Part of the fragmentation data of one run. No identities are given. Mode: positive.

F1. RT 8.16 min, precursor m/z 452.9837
**strong** 452.9834
**medium** 129.1013 221.0952 276.7096 310.2743 333.2529 443.3626 446.3090 446.9776 447.3151 447.6511 448.9812 449.3155 450.3201 450.6504 450.9800 451.3104
**weak** 193.1012 324.2896 326.2437 389.7934 443.8652

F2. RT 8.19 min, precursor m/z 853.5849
**strong** 326.2430 340.2587 453.3428 566.4263
**medium** 142.0845 196.1330 199.1797 210.1489 213.1595 227.1749 327.2462 341.2621 439.3270 454.3460 489.2130 567.4299 679.5121 680.5126
**weak** 100.1100 159.0918 185.1644 588.2852

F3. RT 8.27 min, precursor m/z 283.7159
**strong** 100.1102 192.0927 220.0881 221.0916
**medium** 114.0898 150.1285 157.1374 185.1636 193.0973 199.1791 203.0857 204.0936 205.1000 213.1588 227.1743 235.1108
**weak** 129.1015 191.0837 196.1331 206.1045 210.1485 240.2311

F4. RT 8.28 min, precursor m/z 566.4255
**strong** 129.1009 133.0845 142.0849 146.0920 177.1116 196.1330 210.1488 213.1593 326.2435 327.2478 340.2590 453.3422 566.4278
**medium** 102.0654 109.0735 114.0896 124.0789 185.1647 199.1803 227.1757 341.2632 454.3460

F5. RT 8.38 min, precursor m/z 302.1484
**strong** 240.0354 253.0428 254.0487 283.0902
**medium** 95.0825 151.0828 172.0206 220.0896 226.0182 227.0266 241.0422 284.0921 285.0876
**weak** 139.0847 159.0912 192.0918 193.0414 200.0170 203.0833 207.1477 255.0502 268.0674

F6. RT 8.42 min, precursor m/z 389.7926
**strong** 114.0901 142.0852 171.1490 196.1330 199.1442 213.1596 235.1799 269.7013 270.2034 312.2279 313.2307 326.2437
**medium** 105.0683 122.0947 143.0885 143.1209 227.1749 236.1824 255.1701 276.7084 326.7458 340.2593

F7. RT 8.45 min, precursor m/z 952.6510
**strong** 326.2435 439.3275 552.4121
**medium** 142.0849 196.1325 213.1593 327.2470 440.3295 553.4135 646.8373 665.4953 666.5006 778.5780
**weak** 185.1651 227.1758 302.1497 311.0641 340.2591 616.3087 638.2899 647.3367 779.5831

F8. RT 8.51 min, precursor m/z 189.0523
**strong** 97.9693 115.0533 128.9370 135.0424 178.0750
**medium** 100.9317 105.0331 114.9710 116.0588 118.9412 118.9663 124.9657 126.9632 128.9573 129.9448 129.9672 130.0244 130.9582 132.9733 144.9832 147.0891 182.9861

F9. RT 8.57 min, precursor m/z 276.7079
**strong** 150.1287 192.0931 203.0852 205.1008 213.1591 220.0876 235.1112
**medium** 114.0888 142.0861 182.1176 185.1635 191.0882 196.1316 221.0936
**weak** 105.0311 105.0669 129.1024 131.0465 151.0844 220.1690 231.0793 263.1034

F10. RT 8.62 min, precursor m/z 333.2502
**strong** 114.0896 142.0847 150.1284 196.1328 213.1591 220.1671 276.7090 326.2433 327.2470
**medium** 129.1008 164.1269 185.1648 227.1755 255.1705 277.2115 277.7128 333.2503
**weak** 95.0841 186.1666 197.1358 221.1709 257.1990

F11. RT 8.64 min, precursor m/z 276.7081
**strong** 192.0922 205.1007 220.0878
**medium** 191.0883 203.0854 235.1099
**weak** 105.0305 105.0699 131.0471 135.0803 142.0397 144.0791 150.1264 178.0770 185.1644 190.0777 201.0451 202.0776 204.0929 219.0800 221.0938 231.0793

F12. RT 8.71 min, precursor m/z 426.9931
**strong** 364.9481 415.6648 415.9983 416.3337 426.9942
**medium** 119.0840 129.1006 265.0864 325.1047 363.9406 365.2816 376.7785 409.6604 409.9950 410.3302 414.9909 415.3277 419.6644 419.9977 424.3347 424.6711 425.0044

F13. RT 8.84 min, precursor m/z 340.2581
**strong** 100.1104 157.1370 227.1750 283.7167 340.2592
**medium** 114.0902 128.1047 129.1014 142.0847 171.1361 185.1646 187.0387 196.1332 203.0854 210.1483 213.1605 219.0804 231.0803 265.0860 284.2180 293.0788 326.2419

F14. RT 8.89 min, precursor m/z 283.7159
**strong** 192.0929 205.1007 220.0880 221.0905
**medium** 100.1096 193.0968 203.0838 204.0922 235.1116 263.1060
**weak** 105.0315 115.0525 135.0800 150.1287 185.1653 190.0784 191.0844 206.1063 207.1171 213.1620 231.0806 236.1147

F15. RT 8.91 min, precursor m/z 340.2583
**strong** 100.1101 114.0895 142.0854 196.1326 213.1586 220.1671 227.1749 283.7171 326.2431 340.2591
**medium** 101.1126 129.1008 150.1288 157.1369 164.1269 185.1639 199.1798 210.1489 221.1708 284.2177 327.2462
**weak** 156.1001

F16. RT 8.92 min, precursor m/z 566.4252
**strong** 133.0843 142.0848 177.1122 196.1329 210.1488 213.1590 326.2436 340.2589 439.3281 566.4263
**medium** 102.0659 103.0732 109.0745 114.0896 119.0843 124.0789 131.0860 185.1648 227.1756 327.2457 437.1929 453.3451

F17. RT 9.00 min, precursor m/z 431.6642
**strong** 119.0843 369.2862 419.6652 419.9980 420.3378 420.6711 421.0081 424.3359 424.6736 425.0078 431.6663
**medium** 129.1012 135.0800 333.2510 340.2645 373.2864 376.7778 414.3325 415.2120 416.3329 429.0060 429.6707

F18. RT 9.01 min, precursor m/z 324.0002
**strong** 95.0844 129.1005 284.8796 289.2170
**medium** 107.0828 132.0995 185.1635 219.0807 251.8563 265.0855 303.2408 324.0032

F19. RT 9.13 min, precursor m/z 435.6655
**strong** 119.0841 135.0793 415.2112 420.3372 420.6698 424.3365 424.6707 425.0055 431.6651 435.6663
**medium** 120.0876 147.0635 281.1368 376.7791 414.6702 416.2146 418.3337 418.6675 421.0039 425.3404 432.0000 432.3340

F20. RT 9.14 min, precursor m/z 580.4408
**strong** 100.1100 101.0584 102.0654 109.0743 114.0898 124.0791 129.0911 131.0879 133.0847 142.0851 177.1121 196.1316 210.1484 303.1004 326.2460 340.2601 439.3257
**medium** 103.0730 153.0995 168.1058 213.1595 227.1741

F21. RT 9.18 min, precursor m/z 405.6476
**strong** 100.1103 227.1751 340.2592
**medium** 101.1134 114.0898 128.1052 142.0847 157.1366 185.1648 196.1326 199.1801 210.1485 213.1589 234.1832 235.1804 290.7251 291.2263 326.2434 341.2614 354.2747
**weak** 150.1285 224.1643

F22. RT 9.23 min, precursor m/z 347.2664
**strong** 100.1102 114.0890 142.0863 227.1766 235.1804 290.7246 340.2604
**medium** 95.0830 129.1013 157.1367 171.1307 196.1337 199.1791 210.1459 213.1606 226.1506 257.1960 283.7198 291.2260 303.0988 326.2396 341.2617

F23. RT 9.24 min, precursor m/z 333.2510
**strong** 95.0835 114.0891 129.1009 142.0851 150.1284 185.1634 220.1684 276.7090 326.2444
**medium** 107.0822 109.0995 121.0992 154.1570 195.1504 196.1322 213.1580 235.1791 257.1943 289.2165 319.8867 326.7303 327.2470

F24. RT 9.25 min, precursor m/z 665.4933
**strong** 129.1011 133.0842 182.1180 196.1329 239.1396 253.1538 326.2435 328.2229 356.2173 370.2330 439.3273 469.3009 665.4960
**medium** 187.1080 200.1286 213.1585 271.1652 327.2460 329.1824 342.2367 357.2207 552.4144

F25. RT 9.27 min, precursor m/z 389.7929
**strong** 114.0900 142.0852 220.1676 276.7095 277.2111 326.2431 333.2512 333.7518 389.7934
**medium** 143.0875 149.0230 150.1290 151.0874 185.1658 196.1326 213.1591 214.1630 227.1756 255.1700 303.0990 327.2455 340.2590

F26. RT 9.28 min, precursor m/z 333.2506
**strong** 114.0891 189.0545 192.0904 213.1609 219.0814 220.0880 220.1680 231.0853 235.1117 248.0812 251.0360 252.0410 261.0355 276.7084 326.2429
**medium** 131.0479 142.0427 196.1333 221.0932 248.0221 291.0482 321.0962

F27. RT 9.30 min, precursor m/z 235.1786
**strong** 191.0852 192.0921 202.0774 203.0842 204.0910 219.0804 220.0879
**medium** 115.0527 165.0694 189.0695 190.0768 193.0958 205.0993 221.0917
**weak** 105.0322 127.0532 128.0603 155.0592 178.0779 201.0689 218.0715 231.0798

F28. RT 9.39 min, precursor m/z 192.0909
**strong** 165.0696 189.0696 190.0770 192.0919
**medium** 115.0525
**weak** 107.0440 107.0694 114.0438 125.0389 128.0596 131.9592 135.0433 141.0680 152.0619 155.0634 163.0562 165.1063 166.0737 169.1684 176.0616 177.0650 179.0606

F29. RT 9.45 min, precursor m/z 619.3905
**strong** 133.0846 177.1118 253.1544 271.1666 342.2406 370.2332 371.2378 483.3178 484.3190
**medium** 103.0746 109.0729 147.1000 191.1270 196.1337 232.1286 254.1591 267.1710 285.1791 384.2471 512.8210 519.8340 619.3943

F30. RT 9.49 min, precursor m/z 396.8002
**strong** 100.1112 114.0893 142.0851 196.1331 227.1757 283.7176 284.2188 326.2439 340.2596 340.7590 396.8014
**medium** 128.1040 150.1294 156.1012 185.1644 213.1579 220.1675 235.1783 255.1697 276.7093 341.2611 354.2747

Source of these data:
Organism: Xenorhabdus
Instrument: impact
Preparation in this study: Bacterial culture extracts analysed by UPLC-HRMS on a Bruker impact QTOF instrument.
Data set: Xenorhabdus Photorhabdus GoetheUni
MassIVE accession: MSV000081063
